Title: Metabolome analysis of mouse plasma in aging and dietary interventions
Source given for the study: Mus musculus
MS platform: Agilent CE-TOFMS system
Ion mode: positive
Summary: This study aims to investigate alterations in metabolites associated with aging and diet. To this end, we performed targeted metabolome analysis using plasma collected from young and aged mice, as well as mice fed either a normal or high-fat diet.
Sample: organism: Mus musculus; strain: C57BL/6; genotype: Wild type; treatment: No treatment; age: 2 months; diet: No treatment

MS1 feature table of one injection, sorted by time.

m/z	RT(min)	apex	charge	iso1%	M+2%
66.983	28.67	3.2e3	-	-	-
66.160	28.69	1.2e4	-	-	-
197.224	28.69	2.5e3	-	-	-
66.295	28.70	7.0e3	-	-	-
66.188	28.72	1.2e4	-	-	-
68.020	28.72	4.1e3	-	-	-
134.997	28.75	5.9e3	-	-	-
162.990	28.75	4.1e3	-	-	-
66.846	28.76	3.4e3	-	-	-
385.291	28.77	2.7e3	-	-	-
66.992	28.79	3.0e3	-	-	-
64.979	28.79	2.6e3	-	-	-
66.926	28.80	3.3e3	-	-	-
67.021	28.82	3.1e3	-	-	-
74.135	28.82	2.6e3	-	-	-
66.328	28.84	6.8e3	-	-	-
87.080	28.85	2.8e3	-	-	-
51.106	28.85	2.6e3	-	-	-
66.917	28.86	3.2e3	-	-	-
116.996	28.87	6.4e3	-	-	-
297.245	28.87	2.7e3	-	-	-
167.019	28.88	2.3e4	-	-	-
135.002	28.88	6.6e3	-	-	-
116.986	28.94	5.2e3	-	-	-
68.075	28.94	2.7e3	-	-	-
67.484	28.94	2.4e3	-	-	-
162.995	28.95	4.6e3	-	-	-
66.643	28.95	4.4e3	-	-	-
385.291	28.95	2.5e3	-	-	-
385.298	28.96	2.5e3	-	-	-
66.277	28.98	7.0e3	-	-	-
68.018	29.00	4.1e3	-	-	-
97.202	29.00	2.5e3	-	-	-
65.743	29.04	1.4e4	-	-	-
66.973	29.05	3.1e3	-	-	-
66.738	29.06	4.0e3	-	-	-
67.190	29.06	3.4e3	-	-	-
65.514	29.07	2.4e4	-	-	-
66.159	29.07	1.3e4	-	-	-
66.483	29.07	5.1e3	-	-	-
97.215	29.07	2.5e3	-	-	-
68.999	29.08	4.9e3	-	-	-
67.285	29.08	2.6e3	-	-	-
385.291	29.11	2.8e3	-	-	-
66.314	29.12	6.7e3	-	-	-
297.239	29.14	2.7e3	-	-	-
116.996	29.17	5.5e3	-	-	-
134.997	29.19	6.3e3	-	-	-
162.990	29.19	4.6e3	-	-	-
51.106	29.19	2.6e3	-	-	-
68.022	29.20	4.2e3	-	-	-
182.033	29.22	3.2e3	-	-	-
66.399	29.24	5.8e3	-	-	-
66.181	29.27	1.2e4	-	-	-
65.935	29.27	9.6e3	-	-	-
65.841	29.28	1.1e4	-	-	-
68.996	29.28	5.8e3	-	-	-
116.986	29.29	4.5e3	-	-	-
68.071	29.29	2.8e3	-	-	-
267.234	29.29	2.5e3	-	-	-
487.358	29.31	3.5e3	-	-	-
67.361	29.31	2.5e3	-	-	-
66.258	29.34	7.8e3	-	-	-
135.002	29.35	5.6e3	-	-	-
66.028	29.37	8.8e3	-	-	-
51.106	29.38	2.6e3	-	-	-
84.077	29.39	2.7e3	-	-	-
66.159	29.40	1.3e4	-	-	-
97.211	29.40	2.6e3	-	-	-
64.979	29.41	2.5e3	-	-	-
311.254	29.42	4.6e3	-	-	-
134.997	29.46	8.4e3	-	-	-
151.045	29.46	8.3e3	1	17	-
153.030	29.46	7.6e3	-	-	-
162.990	29.46	5.8e3	-	-	-
84.962	29.47	3.2e3	-	-	-
66.992	29.48	3.1e3	-	-	-
69.000	29.50	4.7e3	-	-	-
65.986	29.51	8.9e3	-	-	-
107.072	29.51	4.2e3	-	-	-
64.975	29.51	2.8e3	-	-	-
97.202	29.52	2.6e3	-	-	-
83.149	29.58	2.9e3	-	-	-
66.643	29.61	4.3e3	-	-	-
65.725	29.62	1.5e4	-	-	-
425.213	29.62	6.6e3	-	-	-
67.166	29.62	3.4e3	-	-	-
65.968	29.65	8.8e3	-	-	-
135.002	29.65	6.3e3	-	-	-
66.343	29.67	6.2e3	-	-	-
66.851	29.67	3.5e3	-	-	-
66.615	29.68	4.5e3	-	-	-
66.029	29.69	8.6e3	-	-	-
67.351	29.71	2.9e3	-	-	-
67.025	29.75	3.2e3	-	-	-
67.218	29.75	3.0e3	-	-	-
297.239	29.75	2.5e3	-	-	-
68.018	29.76	4.0e3	-	-	-
425.220	29.77	6.8e3	-	-	-
117.010	29.78	2.9e3	-	-	-
87.080	29.79	2.6e3	-	-	-
84.077	29.82	2.5e3	-	-	-
429.319	29.84	2.5e3	-	-	-
297.245	29.88	2.6e3	-	-	-
116.997	29.90	5.7e3	-	-	-
162.990	29.90	4.4e3	-	-	-
97.211	29.90	2.6e3	-	-	-
65.911	29.91	1.0e4	-	-	-
311.260	29.95	3.9e3	-	-	-
66.624	29.98	4.4e3	-	-	-
83.149	29.99	2.8e3	-	-	-
385.298	30.00	2.5e3	-	-	-
183.215	30.02	2.5e3	-	-	-
66.483	30.04	5.2e3	-	-	-
487.366	30.04	2.7e3	-	-	-
107.072	30.05	3.6e3	-	-	-
66.159	30.09	1.2e4	-	-	-
385.291	30.11	2.7e3	-	-	-
68.017	30.12	4.3e3	-	-	-
116.986	30.14	3.8e3	-	-	-
425.219	30.15	7.0e3	-	-	-
66.314	30.15	6.6e3	-	-	-
117.011	30.15	2.9e3	-	-	-
66.024	30.16	8.4e3	-	-	-
297.245	30.16	2.6e3	-	-	-
182.038	30.18	2.5e3	-	-	-
97.202	30.18	2.5e3	-	-	-
167.023	30.20	2.3e4	-	-	-
135.002	30.20	5.8e3	-	-	-
487.358	30.20	3.1e3	-	-	-
197.229	30.24	2.5e3	-	-	-
51.105	30.26	2.6e3	-	-	-
182.033	30.27	2.8e3	-	-	-
66.747	30.29	3.9e3	-	-	-
67.384	30.29	2.5e3	-	-	-
87.077	30.32	2.5e3	-	-	-
66.281	30.36	7.0e3	-	-	-
66.559	30.36	4.8e3	-	-	-
87.080	30.37	2.7e3	-	-	-
134.996	30.39	6.4e3	-	-	-
74.135	30.39	2.6e3	-	-	-
267.228	30.39	2.5e3	-	-	-
84.962	30.40	2.8e3	-	-	-
67.323	30.42	2.7e3	-	-	-
68.020	30.46	4.0e3	-	-	-
297.238	30.48	2.5e3	-	-	-
134.997	30.50	6.1e3	-	-	-
355.281	30.50	5.9e3	-	-	-
162.995	30.50	4.5e3	-	-	-
162.990	30.52	4.5e3	-	-	-
165.058	30.52	3.5e3	-	-	-
66.181	30.54	1.2e4	-	-	-
151.090	30.55	4.3e3	-	-	-
83.149	30.56	3.0e3	-	-	-
66.841	30.57	3.8e3	-	-	-
66.803	30.58	3.6e3	-	-	-
487.358	30.58	3.2e3	-	-	-
51.106	30.58	2.7e3	-	-	-
165.006	30.59	2.5e3	-	-	-
66.159	30.60	1.3e4	-	-	-
311.260	30.60	4.1e3	-	-	-
66.676	30.62	4.2e3	-	-	-
117.010	30.66	2.8e3	-	-	-
65.869	30.68	1.1e4	-	-	-
65.991	30.68	9.2e3	-	-	-
97.211	30.68	2.5e3	-	-	-
66.253	30.69	7.5e3	-	-	-
68.021	30.70	4.3e3	-	-	-
66.488	30.71	5.2e3	-	-	-
83.149	30.71	3.0e3	-	-	-
67.318	30.71	2.5e3	-	-	-
66.964	30.74	3.1e3	-	-	-
182.032	30.74	3.1e3	-	-	-
116.986	30.76	5.7e3	-	-	-
297.245	30.78	2.8e3	-	-	-
68.075	30.79	2.4e3	-	-	-
66.723	30.80	3.8e3	-	-	-
66.181	30.81	1.2e4	-	-	-
66.024	30.81	8.8e3	-	-	-
66.230	30.84	8.0e3	-	-	-
66.531	30.84	5.0e3	-	-	-
66.775	30.85	3.6e3	-	-	-
66.263	30.86	7.4e3	-	-	-
65.514	30.87	2.4e4	-	-	-
66.300	30.87	6.8e3	-	-	-
385.291	30.87	2.8e3	-	-	-
66.159	30.88	1.3e4	-	-	-
297.245	30.89	2.5e3	-	-	-
117.010	30.90	2.8e3	-	-	-
83.149	30.91	3.3e3	-	-	-
66.343	30.92	6.5e3	-	-	-
66.559	30.96	4.6e3	-	-	-
97.171	30.97	1.1e4	-	-	-
87.042	30.97	4.7e3	-	-	-
66.024	30.98	8.5e3	-	-	-
67.351	30.99	2.6e3	-	-	-
87.079	31.00	2.6e3	-	-	-
66.181	31.04	1.2e4	-	-	-
107.072	31.05	3.6e3	-	-	-
116.996	31.06	6.8e3	-	-	-
135.002	31.06	5.9e3	-	-	-
162.990	31.06	4.7e3	-	-	-
84.962	31.06	3.0e3	-	-	-
66.296	31.07	6.8e3	-	-	-
67.271	31.07	2.9e3	-	-	-
66.253	31.08	7.6e3	-	-	-
179.026	31.08	2.8e3	-	-	-
51.106	31.10	2.7e3	-	-	-
65.677	31.11	1.7e4	-	-	-
67.138	31.12	4.2e3	-	-	-
151.090	31.12	4.1e3	-	-	-
68.022	31.17	4.1e3	-	-	-
65.920	31.18	9.6e3	-	-	-
311.260	31.18	3.8e3	-	-	-
66.028	31.20	9.3e3	-	-	-
425.219	31.20	6.8e3	-	-	-
116.997	31.20	5.3e3	-	-	-
162.995	31.21	3.5e3	-	-	-
66.903	31.22	3.4e3	-	-	-
66.983	31.22	3.2e3	-	-	-
107.069	31.24	3.5e3	-	-	-
311.254	31.25	4.5e3	-	-	-
66.160	31.27	1.2e4	-	-	-
182.033	31.27	3.3e3	-	-	-
67.204	31.27	2.9e3	-	-	-
66.931	31.28	3.3e3	-	-	-
107.072	31.31	3.8e3	-	-	-
116.986	31.32	4.1e3	-	-	-
66.159	31.35	1.2e4	-	-	-
68.017	31.35	3.9e3	-	-	-
134.997	31.36	6.3e3	-	-	-
67.275	31.36	2.6e3	-	-	-
66.803	31.37	3.7e3	-	-	-
65.818	31.38	1.2e4	-	-	-
425.219	31.38	7.0e3	-	-	-
116.996	31.39	4.8e3	-	-	-
67.299	31.40	2.6e3	-	-	-
311.260	31.41	4.1e3	-	-	-
66.230	31.42	8.2e3	-	-	-
64.980	31.42	2.8e3	-	-	-
429.319	31.45	2.4e3	-	-	-
116.986	31.46	4.2e3	-	-	-
66.483	31.47	5.0e3	-	-	-
67.256	31.47	2.7e3	-	-	-
135.002	31.48	4.8e3	-	-	-
66.606	31.48	4.5e3	-	-	-
162.990	31.49	3.9e3	-	-	-
487.358	31.49	3.0e3	-	-	-
385.298	31.49	2.5e3	-	-	-
83.149	31.50	2.8e3	-	-	-
66.408	31.51	5.8e3	-	-	-
67.209	31.51	2.8e3	-	-	-
51.106	31.51	2.6e3	-	-	-
297.245	31.52	2.7e3	-	-	-
66.024	31.54	8.4e3	-	-	-
311.254	31.54	4.8e3	-	-	-
97.211	31.56	2.5e3	-	-	-
267.234	31.56	2.4e3	-	-	-
182.033	31.58	2.8e3	-	-	-
66.231	31.60	8.2e3	-	-	-
66.738	31.60	3.9e3	-	-	-
66.964	31.60	3.2e3	-	-	-
66.761	31.61	3.9e3	-	-	-
487.366	31.61	2.8e3	-	-	-
355.281	31.65	6.3e3	-	-	-
135.002	31.65	5.9e3	-	-	-
65.995	31.66	8.8e3	-	-	-
116.986	31.66	5.3e3	-	-	-
162.995	31.66	4.6e3	-	-	-
182.038	31.66	2.7e3	-	-	-
425.213	31.74	6.5e3	-	-	-
66.818	31.74	3.8e3	-	-	-
65.963	31.75	9.0e3	-	-	-
66.738	31.77	3.8e3	-	-	-
162.990	31.78	4.3e3	-	-	-
66.168	31.84	1.2e4	-	-	-
116.986	31.84	5.4e3	-	-	-
83.149	31.84	2.8e3	-	-	-
64.980	31.84	2.6e3	-	-	-
117.010	31.85	3.0e3	-	-	-
68.076	31.87	2.4e3	-	-	-
65.677	31.88	1.6e4	-	-	-
425.213	31.90	6.5e3	-	-	-
68.998	31.90	6.2e3	-	-	-
66.926	31.91	3.4e3	-	-	-
66.160	31.98	1.3e4	-	-	-
65.902	31.98	1.0e4	-	-	-
51.106	31.98	2.7e3	-	-	-
385.291	31.98	2.6e3	-	-	-
65.818	31.99	1.1e4	-	-	-
65.846	31.99	1.1e4	-	-	-
413.323	31.99	4.0e3	-	-	-
66.206	32.00	8.9e3	-	-	-
135.002	32.01	5.6e3	-	-	-
162.990	32.02	4.6e3	1	19	47
84.962	32.04	3.0e3	-	-	-
68.076	32.07	2.6e3	-	-	-
66.690	32.08	4.0e3	-	-	-
197.224	32.08	2.9e3	-	-	-
66.408	32.09	5.5e3	-	-	-
67.304	32.11	2.6e3	-	-	-
97.171	32.14	6.5e3	-	-	-
65.874	32.21	1.1e4	-	-	-
149.007	32.22	2.4e4	-	-	-
134.997	32.24	6.6e3	-	-	-
182.033	32.24	3.3e3	-	-	-
117.010	32.24	2.7e3	-	-	-
66.658	32.26	4.3e3	-	-	-
68.022	32.27	4.3e3	-	-	-
66.249	32.31	7.6e3	-	-	-
162.995	32.34	3.6e3	-	-	-
65.892	32.35	1.0e4	-	-	-
135.002	32.35	4.9e3	-	-	-
297.245	32.35	2.6e3	-	-	-
425.219	32.37	6.8e3	-	-	-
158.089	32.39	3.4e3	-	-	-
66.832	32.40	3.4e3	-	-	-
116.996	32.44	5.3e3	-	-	-
64.979	32.44	2.6e3	-	-	-
66.926	32.47	3.4e3	-	-	-
65.747	32.48	1.3e4	-	-	-
67.162	32.48	3.5e3	-	-	-
125.039	32.49	3.5e3	-	-	-
66.728	32.51	3.9e3	-	-	-
66.954	32.51	3.1e3	-	-	-
66.253	32.54	7.5e3	-	-	-
67.021	32.55	3.2e3	-	-	-
66.024	32.56	8.4e3	-	-	-
311.254	32.56	4.7e3	-	-	-
64.983	32.58	2.6e3	-	-	-
65.822	32.59	1.2e4	-	-	-
67.266	32.59	2.6e3	-	-	-
67.417	32.61	2.5e3	-	-	-
162.990	32.64	4.8e3	-	-	-
182.038	32.64	3.2e3	-	-	-
182.033	32.65	3.5e3	-	-	-
68.068	32.65	2.4e3	-	-	-
66.338	32.66	6.6e3	-	-	-
68.998	32.66	5.5e3	-	-	-
116.997	32.69	4.8e3	-	-	-
164.984	32.69	2.6e3	-	-	-
65.878	32.70	1.1e4	-	-	-
385.291	32.70	2.5e3	-	-	-
67.379	32.70	2.5e3	-	-	-
107.072	32.74	3.9e3	-	-	-
64.019	32.75	3.9e3	-	-	-
66.879	32.77	3.5e3	-	-	-
67.351	32.77	2.6e3	-	-	-
66.587	32.78	4.8e3	-	-	-
65.756	32.79	1.3e4	-	-	-
66.230	32.79	8.0e3	-	-	-
87.080	32.79	2.7e3	-	-	-
67.294	32.79	2.7e3	-	-	-
116.986	32.81	5.1e3	-	-	-
51.106	32.81	2.6e3	-	-	-
116.996	32.82	5.4e3	-	-	-
66.846	32.82	3.7e3	-	-	-
66.024	32.84	8.8e3	-	-	-
66.484	32.85	5.0e3	-	-	-
74.135	32.85	2.6e3	-	-	-
197.229	32.85	2.5e3	-	-	-
165.014	32.87	2.7e3	-	-	-
267.228	32.89	2.4e3	-	-	-
68.019	32.90	3.8e3	-	-	-
311.254	32.91	4.7e3	-	-	-
66.160	32.92	1.2e4	-	-	-
162.990	32.92	5.5e3	-	-	-
162.995	32.94	4.3e3	-	-	-
151.095	32.94	3.2e3	-	-	-
83.149	32.94	2.6e3	-	-	-
107.069	32.97	3.3e3	-	-	-
66.954	32.98	3.1e3	-	-	-
66.493	33.01	5.1e3	-	-	-
311.260	33.02	4.4e3	-	-	-
116.996	33.04	5.1e3	-	-	-
68.071	33.04	2.6e3	-	-	-
116.986	33.05	4.4e3	-	-	-
135.002	33.06	6.0e3	-	-	-
251.073	33.08	3.5e3	-	-	-
67.238	33.08	2.6e3	-	-	-
66.954	33.09	3.2e3	-	-	-
68.023	33.10	4.1e3	-	-	-
66.577	33.14	4.5e3	-	-	-
66.992	33.14	3.0e3	-	-	-
385.291	33.15	2.4e3	-	-	-
67.025	33.16	3.3e3	-	-	-
68.020	33.17	4.2e3	-	-	-
66.028	33.18	8.7e3	-	-	-
355.281	33.19	6.2e3	-	-	-
116.996	33.20	5.3e3	-	-	-
162.990	33.20	4.5e3	-	-	-
67.275	33.20	2.5e3	-	-	-
66.704	33.21	4.0e3	-	-	-
117.009	33.21	3.0e3	-	-	-
66.822	33.22	3.5e3	-	-	-
66.512	33.24	4.9e3	-	-	-
385.298	33.25	2.5e3	-	-	-
162.995	33.26	3.7e3	-	-	-
297.238	33.26	2.6e3	-	-	-
65.770	33.28	1.3e4	-	-	-
